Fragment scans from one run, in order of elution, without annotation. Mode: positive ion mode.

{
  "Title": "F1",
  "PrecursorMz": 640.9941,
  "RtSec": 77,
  "m_z": [202.950, 307.946, 320.973, 368.005, 370.740, 389.986, 412.210, 441.981, 442.068, 459.983, 476.976, 496.959, 524.439, 544.247, 553.666, 562.015, 564.825, 577.430, 582.015, 587.058, 594.694, 601.738, 602.011, 603.020, 606.742, 617.972],
  "height": [24, 23, 27, 24, 38, 24, 39, 26, 26, 24, 24, 45, 32, 43, 31, 34, 27, 32, 24, 37, 31, 30, 100, 61, 24, 32]
}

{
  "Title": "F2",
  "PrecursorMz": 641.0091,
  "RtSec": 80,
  "m_z": [274.944, 298.970, 368.906, 446.211, 457.988, 464.471, 472.980, 494.719, 502.001, 506.783, 519.990, 521.991, 542.005, 602.016, 622.031, 626.207, 638.387, 641.001],
  "height": [32, 51, 22, 28, 26, 34, 33, 24, 34, 27, 29, 24, 30, 76, 38, 24, 28, 100]
}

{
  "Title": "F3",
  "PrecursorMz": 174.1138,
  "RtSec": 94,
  "m_z": [100.074, 101.080, 115.958, 131.932, 132.904, 137.962, 138.032, 149.992, 154.964, 156.100, 157.997, 166.014, 174.115],
  "height": [100, 15, 8, 7, 6, 5, 12, 5, 10, 5, 6, 6, 14]
}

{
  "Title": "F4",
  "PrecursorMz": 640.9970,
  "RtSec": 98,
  "m_z": [188.014, 243.943, 287.946, 288.930, 296.940, 319.058, 338.996, 340.984, 384.926, 393.960, 407.364, 408.898, 411.449, 415.977, 462.832, 479.157, 479.984, 491.870, 518.922, 520.004, 522.817, 545.995, 558.014, 558.837, 559.955, 562.145, 576.867, 582.007, 602.027, 605.121],
  "height": [64, 61, 64, 97, 76, 58, 76, 70, 82, 73, 91, 58, 100, 55, 48, 70, 52, 82, 55, 52, 91, 61, 52, 70, 82, 52, 52, 79, 52, 55]
}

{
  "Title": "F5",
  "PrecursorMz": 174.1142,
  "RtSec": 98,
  "m_z": [100.076, 101.073, 118.085, 130.062, 131.929, 149.939, 150.015, 154.919],
  "height": [100, 5, 4, 5, 7, 7, 4, 7]
}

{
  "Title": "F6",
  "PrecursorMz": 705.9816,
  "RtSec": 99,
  "m_z": [194.889, 229.925, 287.006, 386.974, 393.964, 395.988, 429.182, 430.213, 482.004, 511.995, 513.533, 515.901, 518.845, 518.926, 622.038, 637.324, 639.000, 644.002, 644.276, 645.016, 645.750, 649.821, 655.391, 660.910, 685.975, 687.967, 690.027],
  "height": [7, 7, 6, 10, 6, 11, 6, 9, 10, 6, 10, 6, 7, 6, 9, 7, 11, 100, 7, 15, 6, 8, 9, 11, 5, 8, 7]
}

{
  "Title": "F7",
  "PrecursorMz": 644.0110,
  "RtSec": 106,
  "m_z": [251.926, 255.930, 274.918, 285.953, 312.096, 312.928, 367.016, 371.055, 371.965, 391.968, 427.002, 431.725, 455.983, 497.879, 499.006, 517.987, 542.861, 543.720, 544.032, 555.009, 562.009, 569.992, 578.542, 578.956, 583.000, 601.043, 602.021, 603.033, 640.069, 640.916, 641.009, 641.512, 641.813, 641.953, 641.998, 644.011],
  "height": [2, 2, 3, 2, 2, 4, 2, 3, 2, 2, 2, 3, 2, 2, 2, 2, 3, 2, 3, 2, 3, 2, 4, 3, 2, 2, 7, 2, 2, 2, 18, 3, 2, 2, 2, 100]
}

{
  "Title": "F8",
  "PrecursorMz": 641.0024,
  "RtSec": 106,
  "m_z": [204.977, 221.102, 227.967, 257.066, 272.909, 288.112, 293.084, 325.204, 344.892, 350.178, 360.086, 369.862, 391.009, 434.010, 524.807, 525.518, 527.708, 533.099, 541.902, 542.003, 598.879, 602.033, 603.023, 603.076, 641.002],
  "height": [15, 29, 24, 22, 15, 19, 13, 16, 16, 15, 16, 22, 22, 16, 17, 15, 21, 14, 12, 14, 13, 50, 26, 15, 100]
}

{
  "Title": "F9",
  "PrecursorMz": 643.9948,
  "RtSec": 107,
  "m_z": [97.066, 135.008, 186.070, 204.984, 244.926, 274.812, 285.200, 290.928, 296.936, 328.893, 333.061, 335.053, 352.009, 406.909, 428.975, 447.434, 456.908, 459.056, 473.983, 497.051, 551.941, 558.012, 561.451, 564.980, 581.251, 589.427, 602.021, 605.764, 609.067, 619.857, 640.993, 642.010],
  "height": [10, 22, 10, 17, 11, 13, 20, 15, 12, 12, 13, 14, 10, 9, 18, 23, 12, 12, 18, 13, 13, 18, 14, 10, 13, 12, 28, 14, 11, 19, 100, 16]
}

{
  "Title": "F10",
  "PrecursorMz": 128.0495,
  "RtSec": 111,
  "m_z": [82.067, 128.049],
  "height": [8, 100]
}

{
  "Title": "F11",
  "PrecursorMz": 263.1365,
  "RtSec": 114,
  "m_z": [83.084, 115.083, 143.000, 172.948, 206.873, 206.989, 215.013, 220.866, 221.117, 239.146, 248.163, 258.952, 261.091, 261.131, 261.183, 263.133],
  "height": [4, 4, 4, 3, 4, 2, 5, 3, 3, 3, 3, 2, 3, 100, 3, 32]
}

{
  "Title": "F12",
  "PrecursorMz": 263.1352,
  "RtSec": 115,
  "m_z": [114.990, 139.090, 155.971, 175.079, 189.036, 212.020, 219.089, 226.928, 239.149, 242.092, 244.969, 261.131, 263.133],
  "height": [2, 2, 2, 3, 2, 2, 2, 2, 2, 2, 1, 100, 22]
}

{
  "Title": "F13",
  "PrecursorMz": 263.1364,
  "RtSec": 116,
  "m_z": [163.083, 169.910, 170.968, 171.972, 188.129, 199.051, 200.177, 212.020, 216.183, 219.083, 222.006, 235.982, 238.941, 245.872, 248.042, 258.033, 260.024, 261.132, 261.186, 263.136],
  "height": [10, 3, 3, 2, 3, 4, 3, 3, 2, 3, 2, 3, 3, 4, 4, 3, 4, 100, 3, 35]
}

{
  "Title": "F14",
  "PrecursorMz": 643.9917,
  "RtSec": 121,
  "m_z": [138.055, 140.068, 204.976, 276.018, 276.967, 316.014, 392.869, 447.110, 456.440, 478.005, 500.818, 511.174, 518.831, 522.988, 556.885, 584.242, 602.017, 602.046, 604.045, 605.005, 623.052, 635.963, 640.472, 640.885, 641.011],
  "height": [21, 19, 23, 20, 30, 46, 20, 31, 27, 18, 20, 40, 24, 28, 31, 29, 97, 71, 38, 34, 24, 23, 47, 34, 100]
}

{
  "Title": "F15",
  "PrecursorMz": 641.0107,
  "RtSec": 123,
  "m_z": [184.962, 201.969, 213.010, 219.031, 247.915, 248.972, 287.227, 310.939, 311.953, 312.934, 315.933, 327.069, 328.006, 352.949, 365.143, 390.732, 400.054, 455.994, 458.183, 484.469, 511.058, 538.234, 580.079, 582.009, 591.979, 601.964, 602.015, 604.021, 631.251, 641.001],
  "height": [35, 38, 44, 37, 41, 38, 23, 28, 30, 25, 23, 28, 42, 45, 48, 27, 27, 32, 27, 45, 24, 34, 35, 45, 32, 37, 85, 37, 30, 100]
}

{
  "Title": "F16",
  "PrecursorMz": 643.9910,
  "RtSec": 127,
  "m_z": [212.933, 286.939, 289.090, 306.051, 312.924, 333.018, 350.854, 351.978, 381.140, 401.224, 401.930, 418.981, 425.148, 437.980, 455.248, 461.240, 474.875, 540.000, 541.001, 558.036, 572.983, 582.039, 586.689, 588.162, 595.038, 596.898, 602.028, 603.012, 620.954, 636.915, 640.989, 641.034],
  "height": [38, 45, 38, 26, 27, 26, 27, 35, 35, 45, 39, 42, 24, 27, 52, 52, 33, 26, 56, 48, 45, 32, 36, 32, 38, 32, 100, 36, 35, 59, 67, 56]
}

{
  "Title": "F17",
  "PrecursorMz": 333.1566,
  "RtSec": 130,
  "m_z": [95.060, 118.085, 122.061, 127.106, 133.012, 135.049, 147.113, 153.062, 157.989, 160.992, 170.090, 174.903, 177.910, 181.072, 196.118, 207.102, 230.084, 239.150, 247.150, 273.139, 275.018, 286.164, 289.086, 291.144, 315.091, 328.981, 331.107, 331.158, 333.155],
  "height": [14, 7, 8, 5, 5, 7, 9, 9, 6, 7, 9, 8, 6, 5, 11, 10, 6, 5, 19, 7, 7, 6, 8, 15, 7, 7, 14, 8, 100]
}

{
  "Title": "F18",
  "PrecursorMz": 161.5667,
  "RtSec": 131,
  "m_z": [100.991, 126.043, 134.971, 135.026, 135.051, 137.010, 137.985, 139.052, 144.077, 145.017, 145.113, 148.059],
  "height": [10, 51, 10, 12, 30, 12, 13, 100, 15, 12, 19, 43]
}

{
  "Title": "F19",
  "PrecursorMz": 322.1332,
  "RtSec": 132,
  "m_z": [91.045, 137.048, 149.057, 201.108, 209.162, 215.134, 221.057, 230.955, 231.049, 239.897, 245.096, 251.075, 261.127, 262.135, 263.136, 272.906, 275.143, 277.083, 280.899, 289.108, 293.764, 310.934, 312.011, 313.174, 316.146, 319.054, 319.114, 319.986, 320.139, 322.136],
  "height": [2, 2, 2, 3, 2, 3, 2, 2, 3, 3, 4, 4, 2, 12, 5, 2, 2, 2, 2, 2, 2, 3, 3, 2, 3, 3, 2, 2, 100, 9]
}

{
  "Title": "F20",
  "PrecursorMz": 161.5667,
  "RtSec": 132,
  "m_z": [84.958, 100.993, 113.035, 114.019, 119.001, 126.044, 129.101, 135.051, 137.010, 138.896, 139.051, 145.018, 148.057, 149.062, 154.941],
  "height": [21, 9, 25, 15, 11, 75, 11, 13, 8, 10, 100, 9, 77, 13, 11]
}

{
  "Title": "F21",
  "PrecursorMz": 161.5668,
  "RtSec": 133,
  "m_z": [113.036, 119.004, 126.044, 131.975, 132.973, 139.051, 139.980, 148.057],
  "height": [32, 16, 100, 14, 18, 45, 11, 11]
}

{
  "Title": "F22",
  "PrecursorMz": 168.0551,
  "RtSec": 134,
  "m_z": [84.958, 102.967, 115.007, 120.976, 123.031, 125.984, 126.042, 135.018, 139.052, 139.969, 143.001, 143.968, 143.997, 145.019, 147.823, 148.057, 151.100, 154.058, 155.040, 162.007, 168.054],
  "height": [12, 2, 2, 2, 4, 4, 13, 3, 14, 2, 4, 2, 8, 3, 2, 6, 4, 2, 2, 3, 100]
}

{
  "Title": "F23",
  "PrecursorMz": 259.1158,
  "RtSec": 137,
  "m_z": [97.102, 111.089, 113.073, 123.081, 163.942, 177.140, 188.135, 194.041, 196.906, 231.090, 252.915, 259.115],
  "height": [8, 6, 5, 6, 6, 5, 5, 8, 5, 9, 6, 100]
}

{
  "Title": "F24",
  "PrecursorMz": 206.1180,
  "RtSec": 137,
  "m_z": [82.942, 84.957, 96.068, 97.073, 131.059, 133.094, 144.987, 150.064, 174.991, 178.105, 191.146, 194.948, 206.118],
  "height": [9, 8, 9, 11, 5, 10, 5, 8, 5, 5, 7, 8, 100]
}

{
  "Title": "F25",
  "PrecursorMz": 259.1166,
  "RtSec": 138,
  "m_z": [86.092, 131.002, 138.995, 150.040, 176.119, 181.130, 192.999, 218.969, 242.146, 246.099, 247.083, 259.115],
  "height": [11, 7, 5, 6, 8, 7, 5, 4, 6, 5, 9, 100]
}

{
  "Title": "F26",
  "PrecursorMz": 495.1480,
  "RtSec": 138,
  "m_z": [130.066, 142.057, 166.995, 179.085, 180.110, 193.974, 208.017, 234.237, 265.106, 273.051, 281.005, 287.138, 288.154, 302.046, 313.030, 345.131, 358.938, 367.111, 372.705, 373.233, 375.267, 380.018, 389.145, 396.886, 401.168, 406.153, 441.324, 449.169, 450.494, 452.094, 465.899, 472.507, 491.964, 492.157, 493.157, 495.150],
  "height": [12, 6, 7, 7, 8, 9, 6, 6, 9, 7, 6, 8, 6, 5, 13, 7, 6, 8, 8, 8, 10, 9, 7, 10, 10, 8, 8, 10, 6, 8, 8, 6, 6, 7, 18, 100]
}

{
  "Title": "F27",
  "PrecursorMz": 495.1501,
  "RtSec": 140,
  "m_z": [102.058, 169.101, 207.057, 209.016, 239.097, 241.056, 243.121, 264.045, 272.857, 293.095, 332.897, 335.205, 342.895, 346.166, 353.134, 353.180, 355.048, 374.979, 375.169, 375.198, 377.198, 381.137, 393.157, 393.967, 418.248, 425.953, 430.962, 443.518, 465.024, 467.045, 476.205, 489.078, 492.307, 495.147],
  "height": [7, 5, 5, 9, 5, 3, 4, 6, 5, 6, 4, 4, 3, 4, 3, 4, 5, 3, 4, 11, 4, 6, 3, 3, 3, 5, 3, 5, 6, 5, 7, 3, 4, 100]
}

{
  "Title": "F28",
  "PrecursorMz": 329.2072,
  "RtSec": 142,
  "m_z": [87.042, 89.059, 90.063, 91.078, 107.068, 131.068, 133.086, 134.088, 151.099, 177.112, 178.116, 179.121, 195.121, 221.137, 239.150, 240.153, 283.175, 284.179, 327.201, 329.207],
  "height": [2, 82, 5, 2, 2, 2, 100, 8, 2, 40, 5, 2, 2, 6, 10, 1, 7, 1, 78, 3]
}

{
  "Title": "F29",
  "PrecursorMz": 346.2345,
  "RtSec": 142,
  "m_z": [87.043, 89.059, 90.061, 133.086, 134.090, 135.090, 177.112, 178.116, 183.077, 221.137, 239.149, 283.174, 284.179, 309.199, 327.202, 328.204, 329.206, 344.228],
  "height": [1, 47, 1, 46, 4, 1, 18, 2, 3, 5, 3, 4, 2, 1, 100, 28, 4, 5]
}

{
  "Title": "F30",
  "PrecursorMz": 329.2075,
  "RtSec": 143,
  "m_z": [87.043, 89.059, 90.062, 91.074, 107.070, 120.081, 131.070, 133.085, 134.090, 151.096, 175.096, 177.112, 178.116, 195.123, 221.138, 239.149, 265.171, 283.176, 284.182, 285.189, 309.191, 327.201, 329.207],
  "height": [3, 96, 6, 1, 4, 1, 2, 100, 13, 3, 2, 34, 5, 5, 6, 9, 1, 8, 1, 1, 1, 93, 3]
}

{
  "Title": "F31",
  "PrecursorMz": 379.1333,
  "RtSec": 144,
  "m_z": [115.960, 117.011, 163.028, 167.026, 177.048, 187.119, 188.035, 189.047, 190.049, 207.048, 213.111, 221.071, 227.194, 233.072, 237.154, 247.081, 251.092, 257.188, 261.132, 265.099, 277.094, 291.117, 295.103, 301.125, 303.006, 314.857, 317.110, 318.071, 319.139, 320.144, 321.123, 331.225, 335.078, 377.142, 377.218, 379.134],
  "height": [1, 1, 2, 2, 2, 1, 1, 2, 1, 3, 1, 5, 1, 4, 1, 1, 2, 1, 2, 2, 4, 2, 1, 1, 2, 1, 1, 3, 13, 3, 4, 1, 1, 100, 2, 54]
}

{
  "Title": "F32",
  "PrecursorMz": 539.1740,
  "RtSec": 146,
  "m_z": [125.001, 169.093, 232.970, 242.818, 267.157, 281.065, 295.054, 305.067, 313.050, 327.258, 334.904, 338.208, 371.163, 391.139, 410.101, 419.072, 419.229, 437.255, 459.036, 471.956, 490.754, 511.009, 515.069, 519.230, 537.155, 537.197, 537.241, 539.172],
  "height": [3, 5, 5, 6, 5, 3, 5, 5, 5, 4, 4, 6, 5, 5, 4, 3, 13, 6, 4, 8, 5, 4, 6, 6, 4, 6, 4, 100]
}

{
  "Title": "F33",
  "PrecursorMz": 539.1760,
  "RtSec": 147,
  "m_z": [74.961, 100.944, 155.065, 161.131, 163.025, 185.167, 192.909, 195.093, 208.061, 215.119, 271.060, 287.162, 289.145, 321.204, 329.198, 331.172, 347.074, 381.129, 399.195, 408.976, 412.782, 416.981, 419.190, 420.223, 421.893, 439.309, 443.195, 449.177, 459.495, 489.157, 492.204, 492.992, 504.140, 523.237, 537.192, 539.171],
  "height": [4, 4, 3, 4, 4, 4, 4, 4, 3, 3, 4, 3, 4, 3, 3, 6, 3, 3, 4, 3, 3, 3, 4, 12, 4, 5, 4, 4, 5, 3, 4, 6, 4, 4, 7, 100]
}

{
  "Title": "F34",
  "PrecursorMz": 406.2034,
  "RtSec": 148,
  "m_z": [87.043, 132.044, 148.076, 158.065, 169.099, 177.108, 183.027, 205.944, 227.038, 230.138, 237.156, 259.101, 289.219, 292.124, 303.142, 323.196, 335.994, 336.097, 337.203, 338.795, 339.221, 341.233, 344.413, 347.246, 349.082, 363.136, 365.146, 366.793, 370.171, 388.218, 391.150, 391.189, 398.226, 404.226, 406.206],
  "height": [6, 8, 7, 7, 4, 7, 6, 5, 6, 7, 4, 5, 4, 7, 6, 7, 4, 4, 5, 7, 6, 6, 5, 8, 4, 4, 7, 5, 8, 5, 5, 9, 5, 5, 100]
}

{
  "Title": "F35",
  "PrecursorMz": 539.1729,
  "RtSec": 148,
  "m_z": [153.055, 167.069, 169.081, 179.123, 194.933, 199.030, 263.946, 292.893, 293.911, 295.217, 308.110, 310.173, 313.191, 320.842, 327.175, 338.026, 349.117, 354.066, 379.032, 419.227, 423.973, 438.115, 438.231, 440.266, 454.854, 489.079, 502.085, 503.086, 509.989, 510.132, 512.217, 513.003, 524.276, 537.268, 539.173],
  "height": [8, 9, 8, 8, 6, 8, 7, 8, 9, 7, 12, 8, 6, 6, 5, 7, 6, 6, 9, 18, 6, 8, 7, 9, 8, 9, 8, 7, 7, 5, 12, 6, 9, 7, 100]
}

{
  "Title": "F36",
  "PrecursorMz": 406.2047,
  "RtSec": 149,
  "m_z": [99.058, 114.066, 138.100, 187.945, 189.015, 200.081, 203.078, 225.044, 229.140, 239.023, 259.011, 261.151, 268.087, 290.148, 294.937, 305.161, 311.148, 316.041, 317.082, 329.150, 331.087, 335.063, 335.163, 341.232, 359.258, 360.004, 364.160, 391.181, 403.240, 404.244, 406.208],
  "height": [6, 8, 7, 6, 6, 6, 5, 6, 6, 7, 7, 9, 5, 7, 6, 6, 5, 6, 10, 8, 10, 6, 9, 6, 8, 6, 6, 6, 8, 6, 100]
}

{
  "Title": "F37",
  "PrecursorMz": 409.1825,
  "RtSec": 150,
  "m_z": [84.049, 116.071, 121.136, 131.050, 140.065, 149.002, 176.108, 181.045, 185.116, 214.962, 225.046, 232.088, 235.999, 236.153, 238.037, 239.036, 249.061, 259.083, 264.127, 268.919, 275.109, 303.152, 329.069, 342.239, 347.889, 351.180, 359.247, 364.252, 368.176, 377.139, 379.000, 382.052, 401.851, 407.186, 409.183],
  "height": [2, 1, 1, 2, 1, 1, 1, 1, 1, 1, 1, 1, 2, 2, 1, 1, 1, 1, 1, 1, 1, 2, 1, 1, 1, 1, 1, 1, 1, 1, 2, 1, 1, 15, 100]
}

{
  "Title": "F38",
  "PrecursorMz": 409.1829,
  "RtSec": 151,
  "m_z": [349.183, 350.190, 384.002, 407.189, 409.184],
  "height": [13, 2, 1, 100, 68]
}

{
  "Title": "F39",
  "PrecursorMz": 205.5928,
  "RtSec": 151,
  "m_z": [97.942, 98.972, 123.114, 124.992, 126.044, 127.012, 135.049, 139.050, 141.049, 144.003, 145.016, 148.060, 151.053, 152.058, 156.029, 158.077, 159.026, 161.064, 162.063, 163.030, 171.985, 174.071, 181.037, 182.037, 183.048, 183.077, 184.082, 187.031, 188.024, 189.048, 189.995],
  "height": [4, 5, 4, 3, 8, 3, 5, 12, 5, 4, 17, 21, 3, 9, 3, 6, 4, 47, 6, 15, 8, 10, 19, 3, 4, 100, 12, 4, 5, 7, 5]
}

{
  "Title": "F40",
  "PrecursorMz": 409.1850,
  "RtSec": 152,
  "m_z": [349.185, 350.185, 407.189, 409.187],
  "height": [11, 2, 100, 12]
}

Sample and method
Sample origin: Homo sapiens
Instrument: maXis impact HD
Extract: 90% ethanol-water
Method: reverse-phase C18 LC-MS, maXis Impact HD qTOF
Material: stool (fecal swab)
Dataset: American Gut Phase 1 - Metabolomics
